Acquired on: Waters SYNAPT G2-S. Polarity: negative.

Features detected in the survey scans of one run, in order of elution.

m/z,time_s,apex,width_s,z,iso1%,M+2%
612.251,478,1.5e3,5,-,-,-
566.248,478,1.3e3,5,1,30,-
680.237,478,1.1e3,5,-,-,-
594.307,478,8.4e2,4,-,-,-
619.223,478,7.9e2,12,-,-,-
620.268,478,6.5e2,6,-,-,-
857.680,478,4.4e2,6,-,-,-
251.048,478,3.5e2,4,-,-,-
567.270,479,1.3e3,5,-,-,-
837.533,479,7.6e2,5,-,-,-
680.618,479,7.2e2,55,-,-,-
812.550,479,6.6e2,8,-,-,-
690.196,479,5.2e2,5,1,46,-
608.240,479,4.9e2,6,-,-,-
676.231,479,3.9e2,4,-,-,-
483.245,479,3.5e2,4,-,-,-
483.236,479,2.9e2,7,-,-,-
647.333,479,2.8e2,6,-,-,-
604.283,479,2.1e2,7,-,-,-
480.305,480,3.4e2,13,-,-,-
797.647,480,2.6e2,10,-,-,-
298.943,480,2.6e2,12,-,-,-
183.138,480,2.5e2,4,-,-,-
834.625,480,2.3e2,8,-,-,-
423.215,480,2.2e2,14,-,-,-
473.251,481,1.4e3,3,-,-,-
451.270,481,4.1e2,8,-,-,-
636.250,481,3.1e2,19,-,-,-
292.925,481,3.1e2,24,-,-,-
343.156,481,2.6e2,14,-,-,-
175.960,481,2.6e2,15,-,-,-
804.628,482,4.0e2,25,-,-,-
663.290,482,3.7e2,15,-,-,-
294.280,482,2.9e2,32,-,-,-
817.660,482,2.7e2,16,-,-,-
628.344,482,2.4e2,9,-,-,-
361.167,483,9.2e2,7,-,-,-
276.171,483,4.0e2,11,-,-,-
643.310,483,3.0e2,6,-,-,-
520.302,483,2.3e2,10,-,-,-
